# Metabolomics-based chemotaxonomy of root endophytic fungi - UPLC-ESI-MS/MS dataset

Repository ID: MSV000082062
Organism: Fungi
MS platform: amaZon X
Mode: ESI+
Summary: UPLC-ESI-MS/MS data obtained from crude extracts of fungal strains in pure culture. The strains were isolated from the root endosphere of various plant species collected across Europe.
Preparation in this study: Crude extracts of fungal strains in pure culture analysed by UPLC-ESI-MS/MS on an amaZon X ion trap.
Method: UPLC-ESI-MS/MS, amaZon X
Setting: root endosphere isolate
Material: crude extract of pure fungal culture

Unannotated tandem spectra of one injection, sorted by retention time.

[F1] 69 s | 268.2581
250.020 100
249.128 85
251.018 80
182.071 60
231.144 42
248.050 42
137.055 41
247.841 40
226.993 33
149.939 27
206.016 27
237.970 27
134.966 25
235.981 25
239.743 23
151.071 23
255.812 22
228.803 22

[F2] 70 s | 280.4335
180.026 100
182.018 15
153.005 12
252.031 9
109.020 8
248.960 7
205.060 7
112.067 7
147.958 6
262.960 6
243.172 5
261.037 5
263.158 5
245.099 5
193.082 4
181.042 4
230.059 3
120.991 3

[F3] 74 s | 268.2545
250.049 100
249.094 94
247.925 94
250.934 89
168.955 84
206.241 74
248.184 68
175.068 65
225.742 59
150.094 49
112.067 49
109.016 46
110.053 45
139.115 45
192.147 42
224.866 39
197.866 38
251.252 38

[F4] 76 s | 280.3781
179.966 100
148.067 14
109.074 12
182.031 11
152.954 9
249.000 9
263.084 9
107.035 8
126.072 8
138.067 8
261.062 7
262.124 6
247.973 5
218.867 5
220.012 5
181.097 5
135.982 5
252.047 5

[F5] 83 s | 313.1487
293.039 100
219.114 100
237.148 90
135.113 54
293.950 53
149.047 51
123.074 43
253.888 42
109.069 41
295.161 40
257.282 37
269.986 34
143.037 32
265.963 32
253.056 31
252.830 29
298.146 28
139.022 28

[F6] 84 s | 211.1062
190.986 100
166.990 53
209.183 42
192.987 41
183.022 39
154.928 38
178.935 25
151.147 20
138.069 16
180.897 14
163.084 14
166.051 13
163.958 13
194.084 13
148.990 13
132.927 12
122.053 10
120.927 10

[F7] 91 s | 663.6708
607.273 100
551.240 60
552.225 27
608.218 26
495.218 19
496.207 11
551.443 6
553.193 6
553.407 4
496.378 3
617.112 3
551.752 3
647.382 3
608.379 2
607.687 2
607.879 2
618.756 2
606.870 2

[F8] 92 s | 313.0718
237.129 100
219.135 70
238.219 68
123.143 51
294.077 47
257.191 47
109.119 45
265.993 39
256.997 35
295.190 32
297.179 27
269.753 27
123.975 26
251.849 25
296.040 24
198.947 24
165.088 23
135.057 20

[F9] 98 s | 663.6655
607.273 100
551.250 80
608.241 30
552.291 25
495.184 15
496.268 10
553.274 6
607.508 5
551.650 4
497.247 4
618.112 3
609.323 3
607.779 2
632.397 2
628.024 2
625.376 2
627.004 2
621.148 2

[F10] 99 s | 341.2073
323.109 100
111.035 78
135.100 74
309.045 70
255.084 69
123.005 69
322.364 62
322.081 59
283.060 56
251.928 55
285.120 55
136.984 53
304.285 53
324.256 46
109.108 44
325.957 43
298.955 41
312.053 40

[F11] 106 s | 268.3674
249.992 100
251.021 48
248.138 45
231.973 44
239.065 33
249.223 32
192.084 30
216.999 29
251.296 29
147.022 28
254.053 28
140.917 28
189.155 24
252.772 24
121.040 22
225.106 21
221.856 21
131.140 20

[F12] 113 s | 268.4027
250.063 100
249.011 55
250.993 34
226.037 21
190.997 18
231.229 17
196.037 16
255.048 14
227.115 13
257.117 13
121.025 12
146.897 12
211.050 12
253.844 12
204.996 12
149.053 11
237.084 11
249.282 10

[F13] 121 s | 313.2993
123.042 100
237.127 84
219.113 76
257.201 70
137.089 67
109.102 60
294.206 39
221.027 35
297.317 32
151.145 29
131.034 29
238.147 27
294.020 26
252.919 26
272.054 25
275.839 25
201.036 24
295.094 23

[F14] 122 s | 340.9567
322.187 100
285.253 46
109.141 44
323.171 42
265.231 40
237.864 38
296.164 37
318.940 35
321.183 35
304.208 34
268.016 34
229.123 33
226.959 33
297.943 31
294.069 29
303.804 28
260.272 28
246.897 28

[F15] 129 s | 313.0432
109.079 100
294.047 67
237.046 65
123.105 63
219.195 58
211.209 32
220.155 31
121.028 31
137.013 26
135.047 25
237.993 25
183.918 24
292.871 24
124.986 23
257.229 22
274.997 22
295.886 21
268.011 21

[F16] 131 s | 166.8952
147.131 100
124.991 84
139.084 47
147.867 42
138.022 30
123.022 21
164.928 20
148.958 17

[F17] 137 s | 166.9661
163.991 100
109.053 36
149.087 23
147.028 7
133.017 7

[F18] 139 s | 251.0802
232.037 100
232.994 99
206.943 22
188.937 22
222.897 20
205.044 18
206.070 15
220.955 14
177.002 12
190.053 11
135.045 11
179.051 10
149.018 8
233.864 8
230.995 8
207.177 8
176.079 8
138.000 7

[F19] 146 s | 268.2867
250.081 100
221.027 64
249.014 58
206.970 53
245.867 52
234.970 50
248.235 39
149.988 35
167.084 34
236.001 32
135.116 30
250.985 28
150.991 23
178.056 23
214.209 22
233.199 21
161.178 21
163.053 21

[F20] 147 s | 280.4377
179.978 100
181.999 19
153.034 14
263.115 14
252.055 9
218.990 8
123.024 6
261.218 6
135.960 6
187.018 5
165.057 5
165.968 4
149.102 4
232.105 4
121.035 4
153.931 4
149.972 4
249.034 4

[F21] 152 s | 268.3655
250.107 100
248.956 100
248.281 56
234.897 51
233.194 45
220.855 39
151.131 38
237.272 34
223.160 30
233.928 27
224.024 27
210.136 26
128.066 25
150.903 22
111.110 21
154.990 21
205.001 20
152.967 19

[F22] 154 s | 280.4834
179.978 100
263.117 12
153.021 10
181.998 10
218.936 8
262.134 6
148.983 6
261.164 6
185.054 5
248.872 5
232.982 5
243.131 4
201.948 4
147.980 4
137.045 4
204.843 4
109.104 4
245.023 4

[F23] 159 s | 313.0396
109.087 100
219.134 96
123.114 83
237.152 75
257.204 45
137.075 40
294.018 39
239.067 36
293.019 34
149.064 32
239.255 32
267.971 28
255.208 27
252.937 27
121.036 23
238.168 23
295.134 23
298.011 23

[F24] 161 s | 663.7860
607.305 100
551.252 73
608.237 30
552.188 26
495.207 24
496.230 15
552.354 7
553.376 6
608.346 5
647.340 4
609.347 4
627.135 3
551.663 3
608.691 3
607.875 3
497.129 3
619.200 3
644.058 2

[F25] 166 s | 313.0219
237.161 100
123.066 49
252.876 35
294.007 35
177.013 26
257.133 25
219.077 25
135.156 24
293.077 23
252.002 20
117.049 20
295.073 19
109.093 18
198.997 17
248.949 16
169.106 16
273.102 16
281.147 15

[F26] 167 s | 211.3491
190.999 100
191.862 96
203.959 57
174.803 44
182.149 34
104.959 25
193.053 25
192.133 24
175.032 22
162.963 18
166.206 16
176.865 15
110.960 14
181.897 12

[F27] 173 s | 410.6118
283.105 100
189.978 45
161.987 28
191.113 23
284.040 18
288.999 13
203.098 13
189.088 12
341.368 10
163.063 10
290.029 9
134.106 9
393.244 9
386.772 7
288.771 7
231.062 7
296.029 7
325.187 7

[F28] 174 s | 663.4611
551.253 100
607.285 97
552.204 34
608.268 30
495.203 28
496.252 19
607.603 8
625.940 5
495.365 5
551.573 4
644.857 3
604.197 3
648.577 3
622.998 3
644.142 3
553.213 3
608.638 3
645.671 3

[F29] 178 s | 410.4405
283.140 100
190.014 61
284.125 30
162.070 29
289.039 19
391.128 17
191.102 14
217.178 12
348.953 12
163.077 10
177.134 10
393.218 8
231.086 8
389.264 8
257.170 8
391.851 7
203.011 7
312.194 6

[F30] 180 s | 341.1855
322.041 100
137.046 86
312.086 84
323.229 75
321.156 70
111.053 57
231.116 55
318.950 55
280.938 54
114.053 54
323.963 53
327.805 51
327.987 48
290.063 47
324.122 44
249.087 42
279.902 42
322.704 42

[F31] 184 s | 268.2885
249.070 100
250.115 77
108.972 52
251.105 51
247.967 44
231.064 39
207.052 36
233.141 34
248.264 31
257.238 31
230.848 30
169.029 30
193.016 24
107.076 22
233.928 21
221.221 21
248.066 20
258.084 19

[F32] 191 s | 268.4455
249.055 100
233.037 59
250.009 48
251.278 32
254.908 29
240.304 27
245.834 26
122.960 24
250.987 23
191.131 20
220.841 19
246.931 18
249.784 17
121.006 14
243.928 14
204.023 13
205.178 13
125.136 13

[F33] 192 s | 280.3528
180.004 100
182.039 16
152.982 15
148.043 12
248.102 10
112.141 9
263.176 9
218.943 8
220.016 8
245.133 7
119.985 7
104.929 6
137.041 5
178.931 5
249.089 5
260.048 5
131.110 5
121.065 5

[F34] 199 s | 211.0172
167.007 100
191.910 17
151.014 11
193.078 10
183.093 10
181.059 5
149.022 5
138.897 4
206.897 3
190.897 3
181.897 3
172.991 3
193.865 2
168.900 2
186.898 2
126.960 2
168.146 2
191.126 2

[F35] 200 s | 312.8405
176.970 100
144.996 49
188.020 39
237.196 18
294.183 17
253.021 17
117.062 14
293.183 13
189.095 12
109.053 11
239.147 11
257.140 9
273.335 9
219.127 8
294.985 7
118.961 7
202.928 7
295.208 7

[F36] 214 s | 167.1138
148.860 100
137.022 31
119.021 17
146.928 16
150.986 4

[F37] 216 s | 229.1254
167.000 100
210.965 17
209.092 11
210.110 3
168.001 2
192.959 2
148.948 1
199.039 1
186.909 1
182.038 1
193.928 1

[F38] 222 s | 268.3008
249.108 100
249.915 63
251.009 53
220.999 35
225.017 34
151.075 33
149.955 32
111.973 30
191.849 25
165.022 24
205.105 24
245.257 22
105.075 22
166.018 20
256.963 20
250.222 19
244.240 17
246.915 17

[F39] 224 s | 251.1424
232.085 100
233.005 88
205.068 21
215.056 18
231.092 18
189.046 16
233.905 15
176.033 13
190.955 11
149.944 11
208.961 11
206.970 10
205.904 9
229.116 8
157.921 8
120.967 8
249.056 7
173.146 7

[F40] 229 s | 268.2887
249.959 100
238.940 57
249.054 44
248.003 41
250.978 39
244.959 39
223.048 31
220.872 26
218.866 25
150.064 22
149.871 22
265.006 21
120.983 20
254.991 19
112.048 19
151.077 17
224.969 15
233.043 14

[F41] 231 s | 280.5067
179.974 100
181.986 14
245.172 12
261.059 9
152.977 9
234.854 7
232.983 7
196.106 7
179.031 6
230.109 6
180.965 5
109.056 5
119.997 5
243.069 5
262.961 5
176.937 5
154.085 5
244.209 5

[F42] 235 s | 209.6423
166.992 100
190.950 22
152.928 15
149.027 12
168.071 7
181.016 6
177.015 5
179.996 4
106.017 4
170.897 4
150.978 3
153.176 3
132.834 3
191.988 2
181.152 2
123.053 2
165.077 2
158.959 2

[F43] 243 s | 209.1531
167.031 100
190.916 53
152.837 11
181.119 8
148.989 4
179.990 3
121.108 3
194.990 2
137.959 2
161.897 2
188.958 2
189.989 1
165.990 1
136.959 1

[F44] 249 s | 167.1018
149.022 100
122.022 47
143.427 34

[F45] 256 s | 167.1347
137.084 100

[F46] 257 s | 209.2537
166.977 100
149.018 12
190.926 11
189.061 6
190.021 6
161.131 5
191.075 4
165.046 3
191.958 2
151.022 2
165.984 1

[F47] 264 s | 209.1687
190.936 100
167.082 49
188.937 21
190.105 11
179.022 8
166.116 5
163.018 5
170.897 4
147.054 3
191.920 3
148.084 3
168.044 3
149.060 3
161.116 2
150.053 2

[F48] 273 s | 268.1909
249.047 100
250.055 77
166.030 64
151.165 53
247.941 46
167.022 44
208.041 41
234.885 39
125.149 33
239.821 32
202.866 30
188.938 30
149.022 27
257.016 26
205.053 23
245.966 22
163.178 22
251.891 22

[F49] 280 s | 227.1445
167.016 100
165.984 21
207.971 15
206.975 14
182.983 8
209.072 7
150.987 6
168.008 5
190.022 5
147.053 3
209.929 3
150.045 3
213.273 2
109.037 2
165.003 2
152.959 2
185.866 2
183.130 1

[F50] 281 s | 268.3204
250.972 100
233.038 77
250.034 45
249.016 27
248.037 25
264.029 23
207.005 19
157.039 18
245.144 17
225.947 16
243.983 16
240.082 15
154.991 14
238.971 14
220.940 13
124.024 11
234.975 11
238.178 10

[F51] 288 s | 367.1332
334.940 100
316.955 56
335.943 18
348.948 14
318.018 11
350.011 3
336.895 1

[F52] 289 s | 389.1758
370.961 100
268.908 44
328.931 38
356.945 24
371.966 23
284.939 13
329.971 10
338.961 9
296.913 9
328.043 6
326.924 5
357.926 5
283.907 4
252.877 4
372.201 4
344.908 4
253.925 3
372.932 3

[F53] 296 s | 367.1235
334.944 100
348.954 79
316.934 55
335.929 12
317.946 8
349.945 7
347.046 5
348.066 5
331.018 3
285.140 3
351.865 3
315.822 3
321.994 3
319.999 3
336.958 2
338.939 2
365.051 2
362.848 2

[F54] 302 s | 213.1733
195.012 100
139.001 50
167.046 19
163.013 18
168.938 5
152.911 2
140.004 2
151.018 2
196.111 2
169.099 1
176.998 1
164.026 1

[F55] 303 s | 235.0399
190.946 100
174.049 52
192.011 22
217.108 22
215.933 22
185.022 21
201.991 18
175.052 16
206.068 13
204.986 13
186.803 12
189.991 11
203.959 10
133.991 9
175.837 7
216.803 7
143.022 7
216.054 6

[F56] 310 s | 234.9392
191.001 100
173.036 55
215.017 32
216.994 31
146.959 27
176.983 27
218.955 25
205.874 20
206.957 20
179.116 20
135.078 18
174.042 17
189.071 16
216.090 15
187.089 15
148.905 15
177.990 15
159.039 14

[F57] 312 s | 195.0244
192.800 100
138.833 77
139.030 64
135.000 63
175.897 60
152.803 52
175.015 45
149.022 32
151.866 28
151.052 25

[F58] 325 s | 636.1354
618.134 100
617.105 62
619.133 57
481.123 45
376.098 45
616.191 39
521.180 34
602.944 27
603.968 19
356.992 18
457.098 18
591.186 18
205.025 16
618.746 16
604.901 15
588.986 13
360.994 11
620.165 11

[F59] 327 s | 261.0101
242.051 100
235.752 46
244.053 36
242.985 33
233.094 27
241.091 24
230.964 23
219.991 21
232.895 20
157.924 20
217.894 17
223.188 16
186.999 16
190.917 16
179.899 14
251.023 14
218.996 13
189.033 12

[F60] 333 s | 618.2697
481.104 100
488.075 77
357.078 43
482.155 28
489.093 22
297.089 13
298.057 10
358.065 9
315.111 6
461.144 5
299.088 4
598.976 4
490.099 4
582.036 4
460.105 4
554.003 3
454.151 3
439.101 3
